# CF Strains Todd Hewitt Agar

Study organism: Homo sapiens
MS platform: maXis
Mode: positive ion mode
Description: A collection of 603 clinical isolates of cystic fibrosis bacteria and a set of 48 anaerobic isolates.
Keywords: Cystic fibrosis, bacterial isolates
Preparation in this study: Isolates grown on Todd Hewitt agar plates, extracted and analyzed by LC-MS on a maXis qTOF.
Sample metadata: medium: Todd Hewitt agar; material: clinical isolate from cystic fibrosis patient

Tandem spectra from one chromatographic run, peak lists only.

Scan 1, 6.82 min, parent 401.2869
strong (>30%): 401.2846
medium (5-30%): 296.2967 131.0067 124.8634 135.0007 297.2913 102.0896 128.9886 174.8628 191.0733 204.0078 162.0775 256.9709 216.9353 120.0940 111.9941 157.9685 67.0140 187.1532 202.1127 296.3463 139.0905 242.2797 281.0834 283.2640 327.1759 151.0086
weak (<5%): 137.1281 285.1743 200.0999 319.2278 330.2286 277.1214 373.1478 145.0494 385.1859

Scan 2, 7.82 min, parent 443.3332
strong (>30%): 443.3322
medium (5-30%): 203.0322 119.0940 206.8857 69.0239 351.3791 315.1837 342.3289 340.3145 189.0070 314.7259 188.0872 408.8502 236.9134 283.2673 121.0304 198.8561 314.2711 221.0774 245.0352 216.1367 213.0295 258.9760 300.3017 359.8135 427.3191 115.0376 116.0740 186.9438 285.2716 237.0144 404.9445 341.3165 441.4077 284.1747 292.9613

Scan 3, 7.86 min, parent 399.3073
strong (>30%): 399.3072
medium (5-30%): 309.2762 49.0380 96.0884 162.9746 180.8649 131.0013 175.0811 205.1964 246.2160 120.0809 149.1310 305.8666 131.0286 266.9737 281.1667 95.0856 241.2195 261.7409 89.1244 247.1245 276.9393 82.9447 164.1110 164.9315 214.0404 351.1928 296.2881 309.2098 364.0833 389.1718 325.4019 343.2215 249.1819

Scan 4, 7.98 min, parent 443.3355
strong (>30%): 443.3313
medium (5-30%): 284.2642 440.4952 93.0669 112.0783 135.1173 357.1393 209.9478 163.0533 233.1587 105.0696 130.9945 271.1967 80.9473 283.2561 343.9365 441.2103 83.0806 189.0399 272.1404 86.0566 340.3264 440.3951 173.8968 284.0843 97.0692 216.1951 329.1999 285.3120 304.9843 309.2274 399.2420 400.2339 245.0695 282.2812 250.0489

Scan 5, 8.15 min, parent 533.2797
strong (>30%): 533.2773
medium (5-30%): 221.0863 335.2291 221.9888 362.2310 132.9860 226.0501 307.3740 531.3863 371.0388 129.9568 176.0690 429.0305 184.1339 433.1517 461.1721 229.1602 348.2227 293.1894 476.3780 151.1015 434.1556 487.3219 306.8723 456.2801 480.1123 319.8995 327.1580 340.3221 445.2603 395.2742 445.2099 299.0148 363.1699 435.0093 480.0165

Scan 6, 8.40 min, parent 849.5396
strong (>30%): 519.2627 520.2690
medium (5-30%): 353.2681 519.4378 265.2653 521.2518 241.0441 350.2516 355.0674 439.1465 87.0425 301.1124 152.9744 361.2334 489.2775 807.9910 461.0875 635.2300 520.3267 328.1445 458.3511 356.0682 400.9110 471.4582 168.9856 255.9590 354.2774 533.0618 203.1261 516.9696 520.9956 111.0475 485.1441 228.1265 594.4948 640.2250

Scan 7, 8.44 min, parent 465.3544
strong (>30%): 465.3563
medium (5-30%): 368.3497 311.2969 312.2959 135.0040 177.0302 259.1711 298.2347 323.7973 186.9492 188.9496 102.0895 220.0115 388.4230 309.2377 133.0685 317.1780 313.2709 353.2255 132.1048 163.1446 393.1150 280.9166 176.1479 347.2919 450.4301 184.9486 223.1215
weak (<5%): 463.3130 233.2891 304.9737 312.9438 353.2596 354.2242 369.3441 422.2099

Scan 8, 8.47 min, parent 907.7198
strong (>30%): 465.3540 242.2798 466.3585 353.6897
medium (5-30%): 519.2560 467.3600 342.3127 301.1119 822.2524 465.4521 194.0859 115.0760 905.6477 465.3010 577.5167 353.2545 432.8229 357.0662 498.1018 597.2259 605.5426 813.5030 413.0091 247.1184 466.1591 677.2260 451.3884 606.5531 301.7953 380.6736 556.7678 316.0146 463.3820 646.8758 828.4260 238.0500

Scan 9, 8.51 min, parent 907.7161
strong (>30%): 465.3551 466.3601
medium (5-30%): 904.6838 364.8346 540.3138 466.4420 433.7660 123.1169 445.1509 103.9721 133.1235 481.8908 603.5137 162.0521 327.2369 437.0804 162.9086 239.2629 483.2445 592.1982 176.1347 170.9133 692.0233 236.9469 887.6721 905.6645 398.9625 477.0504 217.1929 791.7468 242.2800 455.4309 471.0515 497.2942 606.5348 286.9864

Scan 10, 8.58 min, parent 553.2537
strong (>30%): 553.2543
medium (5-30%): 419.1909 204.0842 329.2066 465.3860 122.8412 323.8900 395.0642 199.1334 533.3906 551.3109 116.0674 164.9318 340.3215 354.2797 438.9564 535.3068 320.9417 531.9821 143.0997 308.1233 355.2049 107.9685 229.1508 175.0309 213.1192 283.2569 545.9470 243.9998 493.0030 186.9083 392.9886 318.9930 413.3155 410.3383 433.3145

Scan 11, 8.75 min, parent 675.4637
strong (>30%): 675.4633
medium (5-30%): 350.2129 672.4234 235.1421 356.3791 448.8119 351.2228 509.3459 285.2684 74.9134 287.8292 283.2674 384.2892 149.0097 382.7826 496.4483 260.7643 284.2586 425.8740 284.3156 355.1867 107.1460 312.7542 354.0337 353.2038 357.2052 225.2319 271.1084 549.4911 349.0690 367.3491 496.1294 503.1189 607.3909 237.1124 349.2919

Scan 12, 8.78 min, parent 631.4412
strong (>30%): 631.4372
medium (5-30%): 175.0314 133.0859 395.8442 598.6170 595.5179 121.0962 164.9273 292.2613 284.0982 445.2484 310.9503 372.1354 205.0744 109.1058 271.0892 354.2587 572.2793 622.3494 269.2072 271.2201 625.1495 628.4170 283.2625 350.2181 565.3667 162.0500 272.1179 325.2735 335.1386 455.7629 333.0094 347.1668 514.7572
weak (<5%): 136.0040 415.2225

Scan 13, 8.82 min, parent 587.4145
strong (>30%): 587.4090
medium (5-30%): 584.3887 325.3086 457.7629 488.9993 100.1107 133.1120 153.0847 461.3468 283.2623 333.0195 284.2617
weak (<5%): 240.2417 248.8807 313.2357 237.1795 285.2681 213.1078 575.4304 305.2341 367.6917 497.3518 168.0922 472.8782 585.6036 441.3381 458.3798 500.2866 248.1255 242.8462 257.2098 400.3092 501.3008 326.1481 301.1186 377.3141

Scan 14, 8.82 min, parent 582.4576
strong (>30%): 283.2623
medium (5-30%): 284.2664 539.3439 109.0972 381.0186 498.2921 336.8833 221.1837 245.1129 96.9184 125.0967 147.0818 212.0846 284.8184 242.8431 479.3848 512.0579 284.3154 345.1687 244.0527 339.1712 132.1048 257.0345 282.9695 394.3299 251.0651 271.1867 543.1501 282.2777 342.2425 357.1447 464.1478 152.0730 283.7659 371.1611 368.3629

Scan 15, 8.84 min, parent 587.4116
strong (>30%): 587.4116
medium (5-30%): 284.2628 191.1528 199.1307 437.1965 133.0844 206.1541 239.0445 295.2212 125.0655 200.1334 237.1519 450.9575 459.3419 354.3288
weak (<5%): 210.0513 349.9121 111.0430 224.8857 325.2367 437.3877 331.1645 476.2862 564.1273 457.3076 585.6946 211.1418 371.1609 132.1001 564.8027 585.2665 584.1514 194.9479 585.3868 585.4878 251.0838

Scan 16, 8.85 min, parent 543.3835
strong (>30%): 543.3862
medium (5-30%): 256.2629 157.9009 312.2939 134.0977 274.2923 540.5287 274.2594 437.1840
weak (<5%): 283.2627 417.2979 482.3488 365.1382 257.2635 293.2468 541.3602 284.2616 249.7626 324.7780 184.8918 406.2853 535.1736 536.0431 242.8429 325.2905 423.2805 177.1571 234.0913 268.0497 293.8122 540.2812 250.1806 270.9673 352.3147 363.0330 210.9598

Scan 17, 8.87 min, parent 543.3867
strong (>30%): 543.3837
medium (5-30%): 284.2927 256.2636 540.8643 380.8753 541.5378 503.1189
weak (<5%): 176.0593 187.1532 284.2643 499.4159 257.2833 464.3366 163.1473 539.1504 97.1025 217.8792 446.7212 200.8690 363.0676 358.0698 257.2291 287.1449 311.2946 541.7106 102.0916 306.2667 457.0447 466.6656 285.2650 300.9498 336.0594 528.3394 302.3032 343.1223 403.2103

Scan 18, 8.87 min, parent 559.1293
strong (>30%): 559.1309
medium (5-30%): 357.0673 356.0728 346.2779 358.0585 174.0175 115.1101 347.2811 467.2842 135.0019 326.7770 415.2303 301.0602 557.4193 184.8893 374.0978 387.2097 283.0433 405.2207 257.8353 341.0265 557.4053 263.1516 299.2933 175.0259 292.7572 233.9152 517.2310 516.2368 149.0437 285.0166 115.0312 75.1079 121.9002 218.0875 242.8433

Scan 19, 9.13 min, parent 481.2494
strong (>30%): 481.2445
medium (5-30%): 359.9874 229.0791 455.0371 282.2748 283.1171 426.1862 479.2245 217.0995 140.1171 297.8097 383.2147 172.0355 369.1499 329.1244 102.0776 177.0887 224.1326 275.0788 145.0495 293.0943 349.1547 297.8714 145.9007 249.1132 255.2310 340.7589 425.1812 446.2595 380.3830 311.2094 425.2387 429.6693 194.0777 381.2908 405.4211

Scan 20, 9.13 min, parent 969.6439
strong (>30%): 969.6539
medium (5-30%): 967.5714 967.6249 577.5248 135.0088 339.2910 211.0296 80.9474 665.4418 127.0432 337.2451 724.5860 341.2985 381.2986 686.4288 367.3070 309.1298 601.8894 548.7108 345.2283 793.7518 604.5259 830.7339 967.7254 369.0659 664.4221 701.4115 591.5220 685.4336 702.4280 317.7098 716.8956 289.1800 397.8279 405.0756 766.5788

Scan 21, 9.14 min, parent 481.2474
strong (>30%): 481.2475
medium (5-30%): 425.1855 235.0460 135.0087 163.1473 235.0842 179.0649 281.1702 426.2393 203.1173 84.0783 228.2222 296.2438 401.3803 408.9509 479.4549
weak (<5%): 164.9245 363.1531 479.5289 309.0632 118.0874 162.9062 234.7369 275.0787 349.1285 294.0956 341.3167 307.8099 181.0843 213.1196 412.2984 433.7664 479.3591 317.1288 406.2178 232.0219

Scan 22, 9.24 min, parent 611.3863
strong (>30%): 611.3836
medium (5-30%): 87.0437 88.0449 434.0356 200.1161 249.1225 284.8154 297.1890 115.0782 261.1915 352.0691 429.2635 473.8909 145.0854 206.1402 337.2158 381.2907 382.2967 229.1482 203.1230 403.0628 307.0083 590.1929 319.2103 412.9809 255.1515 248.2009 291.2152 320.2055 295.0475 533.3274

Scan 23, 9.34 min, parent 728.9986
strong (>30%): 685.4359 686.4380
medium (5-30%): 687.4346 489.3855 186.1187 728.9991 115.0772 166.1290 175.1269 87.0479 688.4283 177.1112 143.1427 184.0739 233.2011 339.2592 203.1269 273.1907 685.5351 240.1555 302.2047 168.0356 208.0051 117.0914 215.1791 342.9785
weak (<5%): 327.2513 369.7990 82.9447 543.4561 422.9783 449.3298 686.5461 233.1754 328.2482 205.1052

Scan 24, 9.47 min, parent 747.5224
strong (>30%): 747.5185
medium (5-30%): 313.2700 195.0003 744.5264 184.0943 184.0704 86.0974 686.4362 95.0897 311.2977 496.4230 126.0550 211.2091 313.3037 656.0765 181.0901 363.2429 446.8821 135.1177 264.9419 279.1180 306.9811 437.1400 122.0982 274.7117 482.2372 577.5248 314.2686 427.2629 530.6372 743.4968 285.2389 504.4945 177.0229 564.4696 582.1807

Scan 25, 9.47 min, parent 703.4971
strong (>30%): 703.4974
medium (5-30%): 311.2960 700.4782 312.3000 563.5262 265.1264 209.0018 518.1732 184.0724 313.3142 360.2220 325.2632 297.1074 121.1073 163.1452 194.0864 447.2856 242.8439 561.4973 701.4863 133.0850 184.0933 408.9157 700.6707 701.4228 208.0058 322.2764 564.5262 663.4559 515.8408 221.2229 577.5049 655.6234 663.5470 244.8530 699.4761

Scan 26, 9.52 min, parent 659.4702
strong (>30%): 659.4705
medium (5-30%): 495.2638 551.3246 607.3870
weak (<5%): 439.2068 285.8149 311.2922 131.0379 313.3026 223.0892 185.8910 491.3772 162.9038 657.4606 243.8825 547.5381 149.1337 651.0950 132.1038 311.3168 314.2963 355.2808 608.3828 552.3334 439.2575 500.4655 652.8513 136.0587 521.4528 355.1459 218.9606 329.6766 496.4355 135.0020 347.1407 348.2268

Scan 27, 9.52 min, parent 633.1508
strong (>30%): 633.1465
medium (5-30%): 311.2920 358.0724 629.4561 300.0594 391.6745 49.0687 99.0773 460.2255 299.0633 377.2801 225.0681 138.9009 136.0874 360.0213 360.0314 218.1964 355.0748 359.0151 472.8576 485.4899 630.4285 207.0290 309.8154 71.9142 175.1366 431.0840 226.0444 285.0069 301.0530 361.0822 357.1229 373.0946 520.3150 417.2439 421.1943

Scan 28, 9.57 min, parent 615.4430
strong (>30%): 615.4443
medium (5-30%): 312.2946 403.1983
weak (<5%): 101.0658 458.1418 271.2277 611.4268 177.1150 313.2922 313.8801 314.3099 612.5361 188.1063 305.1579 227.1975 465.3481 289.9409 133.0938 197.1107 341.0448 145.0853 613.3093 214.9693 611.9233 403.2302 479.4112 497.2058 341.3055 216.9265 291.1505 613.4166 415.0679 555.4128 593.4376 311.2828 605.4641

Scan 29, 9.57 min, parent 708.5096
strong (>30%): 551.3240 607.3886 663.4531 608.3929 495.2639 664.4535
medium (5-30%): 552.3293 537.3199 496.2668 115.0746 610.4146 440.1364 665.4568 148.9927 55.0029 194.1274 553.3627 424.0667 112.0825 165.0981 335.2035 242.2797 157.1177 378.2919 522.4659 641.4468 655.1431 311.2935 483.8043 704.5060 225.2199 247.1183 553.3159 245.0757 471.7682 539.3131

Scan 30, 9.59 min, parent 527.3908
strong (>30%): 527.3898
medium (5-30%): 163.1548 133.9689 517.3483 404.9484 265.1126
weak (<5%): 369.1074 116.0697 137.0722 411.6566 413.2998 446.7126 498.2701 299.1659 442.4540 162.9086 271.2097 343.2178 89.0569 312.3007 385.8963 523.2021 384.7217 136.0014 305.0918 443.6507 467.2281 507.0681 211.1420 525.3459 262.2203 267.1102 515.7128 524.6172 169.0447 403.1982
